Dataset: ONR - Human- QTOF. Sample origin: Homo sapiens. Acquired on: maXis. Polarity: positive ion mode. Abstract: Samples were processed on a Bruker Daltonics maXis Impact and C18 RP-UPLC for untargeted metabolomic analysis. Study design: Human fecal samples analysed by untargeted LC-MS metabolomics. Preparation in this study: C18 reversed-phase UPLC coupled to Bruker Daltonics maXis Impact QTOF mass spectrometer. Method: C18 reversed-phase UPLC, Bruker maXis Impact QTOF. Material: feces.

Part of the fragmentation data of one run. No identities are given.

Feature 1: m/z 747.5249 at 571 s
intense [30-100%]: 184.073,744.843,745.177,745.511,747.522. moderate [5-30%]: 126.020,148.003,185.077,464.280,486.270,605.547,745.845. faint [0-5%]: 81.070,125.000,135.116,147.116,163.150,208.065,235.134,267.267,337.254,339.265,361.251,419.228,449.235,463.232,465.247,465.277,466.282,487.271,505.276,650.641,744.179,744.499,744.576,745.764.

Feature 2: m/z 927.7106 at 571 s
intense [30-100%]: 927.711. faint [0-5%]: 146.983,387.201,587.541,751.528,810.590,812.605,870.539,925.253,925.631,926.093.

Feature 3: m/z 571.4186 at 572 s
intense [30-100%]: 571.419. moderate [5-30%]: 283.263. faint [0-5%]: 80.948,123.044,181.082,195.099,242.249,249.113,282.280,284.266,311.297,569.320,569.374,569.435,569.531.

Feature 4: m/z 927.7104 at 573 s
intense [30-100%]: 927.711. faint [0-5%]: 284.271,286.985,311.296,722.469,810.604,811.613,870.550,871.556,924.568,924.640,924.706,925.495,925.604.

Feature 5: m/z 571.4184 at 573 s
intense [30-100%]: 571.417. moderate [5-30%]: 283.263. faint [0-5%]: 109.104,123.042,194.108,197.076,211.097,282.276,284.265,311.297,312.300,569.404.

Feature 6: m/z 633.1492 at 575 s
intense [30-100%]: 633.150. moderate [5-30%]: 283.262,311.296,631.427,631.475. faint [0-5%]: 91.058,109.099,137.058,225.045,284.290,287.001,299.065,301.057,355.076,357.077,630.448,630.596.

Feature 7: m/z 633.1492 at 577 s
intense [30-100%]: 633.151. moderate [5-30%]: 283.266,311.296,355.071,357.070,631.442,631.556. faint [0-5%]: 97.099,123.043,255.129,630.634,631.350.

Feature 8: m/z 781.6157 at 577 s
intense [30-100%]: 184.073,502.260,781.617. moderate [5-30%]: 146.983,148.004,164.010,339.286,486.269,503.264,522.523,523.470,523.525,643.606,722.473,737.545. faint [0-5%]: 120.969,124.997,135.116,185.074,204.085,237.110,253.105,377.245,409.223,484.251,504.264,524.469,526.261,617.585,723.475,724.491,738.546,768.529,778.541,779.500,779.543.

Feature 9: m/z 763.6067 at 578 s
intense [30-100%]: 184.073,763.604. moderate [5-30%]: 309.259,355.262,464.283,480.275,486.267. faint [0-5%]: 121.102,126.020,135.117,148.003,161.132,185.075,186.075,215.179,310.259,319.238,337.253,339.287,340.293,341.295,356.265,462.268,465.284,481.274,482.275,487.268,489.262,503.264,575.501,760.184,760.506,760.544,760.613,761.533,761.583.

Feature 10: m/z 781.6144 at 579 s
intense [30-100%]: 184.074,502.258,781.614. moderate [5-30%]: 146.982,148.003,164.008,339.289,377.243,486.265,503.265,504.270,522.527,523.468,523.526,722.472,723.528,724.486,737.552. faint [0-5%]: 97.102,109.102,121.098,124.998,185.078,207.999,311.263,341.296,383.026,441.245,480.270,617.583,643.612,723.480,738.552,778.562,779.503,779.564.

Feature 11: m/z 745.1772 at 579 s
intense [30-100%]: 184.073,745.175. moderate [5-30%]: 126.023,185.077,283.262,464.285,486.255,504.281,601.516,602.519,605.574. faint [0-5%]: 95.087,117.091,148.005,177.129,208.062,239.177,243.216,281.136,309.277,316.156,337.277,339.282,403.190,429.280,465.289,487.273,606.559,720.158,741.604,742.437,742.524,742.612,742.965,743.491,743.566.

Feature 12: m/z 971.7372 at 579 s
intense [30-100%]: 971.737. faint [0-5%]: 284.266,592.417,605.551,634.458,806.495,969.656.

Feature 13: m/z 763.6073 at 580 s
intense [30-100%]: 184.073,763.604. moderate [5-30%]: 185.077,309.258,337.251,339.288,355.261,464.278,480.278,486.267. faint [0-5%]: 125.000,148.004,149.133,161.132,186.076,245.154,310.259,319.238,338.272,340.291,341.294,342.297,356.262,462.267,481.281,482.277,487.272,503.261,505.273,575.503,745.180,760.617,761.483,761.533,761.583,761.637.

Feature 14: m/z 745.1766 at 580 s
intense [30-100%]: 184.073,745.176. moderate [5-30%]: 148.006,185.078,339.270,464.284,465.288,486.266,504.280,605.551. faint [0-5%]: 81.070,108.087,126.022,147.117,164.147,201.164,208.064,311.290,319.240,337.270,361.249,491.314,601.521,602.542,603.532,606.583,621.500,741.513,741.564,742.144,742.475,742.612,742.812,743.008,743.492.

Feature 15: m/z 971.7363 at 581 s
intense [30-100%]: 971.736. faint [0-5%]: 146.979,283.271,968.765.

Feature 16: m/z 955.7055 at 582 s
intense [30-100%]: 955.706. moderate [5-30%]: 184.075,788.608,952.607,953.099,953.613,953.676. faint [0-5%]: 283.265,286.070,311.297,810.590,940.569,951.733,953.525.

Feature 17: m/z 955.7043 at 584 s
intense [30-100%]: 955.707. moderate [5-30%]: 184.073,952.594,953.110,953.604,953.680. faint [0-5%]: 123.041,286.073,587.547,788.590,811.594.

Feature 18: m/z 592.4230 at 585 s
intense [30-100%]: 592.423. moderate [5-30%]: 283.263,311.292,334.240,348.257,352.250,366.266,589.554. faint [0-5%]: 81.072,95.085,97.103,123.117,124.006,184.890,197.078,236.237,252.272,264.272,266.283,278.171,284.265,285.269,310.308,335.239,336.244,349.205,349.264,350.249,353.258,367.269,368.267,572.464,589.412,590.408.

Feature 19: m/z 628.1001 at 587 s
intense [30-100%]: 628.098. moderate [5-30%]: 283.261,592.418,625.035,625.332. faint [0-5%]: 299.062,307.153,311.146,355.067,624.026,624.576,625.393,625.542.

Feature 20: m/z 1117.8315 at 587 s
intense [30-100%]: 1117.830. faint [0-5%]: 794.624,811.591,1113.885.

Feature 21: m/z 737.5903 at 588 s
intense [30-100%]: 737.590. moderate [5-30%]: 184.075. faint [0-5%]: 99.084,117.092,145.103,162.975,164.010,175.134,199.149,209.079,283.262,306.280,309.261,310.258,337.250,351.223,355.263,462.272,480.277,481.284,481.346,549.491,734.472,734.563,735.545.

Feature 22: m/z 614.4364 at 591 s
intense [30-100%]: 614.435. faint [0-5%]: 115.089,116.070,117.091,184.891,195.098,283.266,286.277,311.295,312.299,352.291,369.313,388.250,487.320,594.459,603.406,611.532.

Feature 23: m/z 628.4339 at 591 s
intense [30-100%]: 628.434. moderate [5-30%]: 592.427,625.035. faint [0-5%]: 123.040,223.062,255.154,281.047,283.265,284.267,311.289,323.148,429.087,592.917,593.430,625.332,625.386,625.557,625.632,626.445.

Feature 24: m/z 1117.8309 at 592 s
intense [30-100%]: 1117.830. faint [0-5%]: 283.265,284.267,810.580,1114.880.

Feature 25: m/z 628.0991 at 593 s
intense [30-100%]: 628.100. moderate [5-30%]: 625.041,625.571. faint [0-5%]: 90.978,115.087,115.111,161.130,269.132,283.266,285.012,311.291,383.339,592.419,624.565,625.388,626.046,626.477,626.548.

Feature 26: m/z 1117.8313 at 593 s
intense [30-100%]: 1117.831. faint [0-5%]: 123.042,284.265,311.288,312.306,626.584.

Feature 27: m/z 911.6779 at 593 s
intense [30-100%]: 911.680. moderate [5-30%]: 283.015,305.978. faint [0-5%]: 117.091,223.099,297.281,311.302,601.391,602.388,629.410,853.510,907.604,908.102,909.532,909.709.

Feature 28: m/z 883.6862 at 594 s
intense [30-100%]: 883.685. moderate [5-30%]: 283.018,607.252. faint [0-5%]: 166.090,184.072,305.977,307.114,547.232,548.239,605.546,606.249,606.558,608.263,880.683,881.598,881.667.

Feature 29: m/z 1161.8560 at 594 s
intense [30-100%]: 1161.855. faint [0-5%]: 184.072,283.264,284.269,311.293.

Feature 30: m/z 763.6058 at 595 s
intense [30-100%]: 184.073,763.606. moderate [5-30%]: 148.003,185.077,309.258,339.291,340.294,355.264,480.277,486.262. faint [0-5%]: 109.100,121.103,123.115,125.000,135.116,147.115,208.064,215.176,310.261,337.255,341.296,356.269,462.264,464.282,481.281,487.269,575.500,576.506,577.518,745.179,760.522,760.616,761.028,761.501,761.588,761.625.
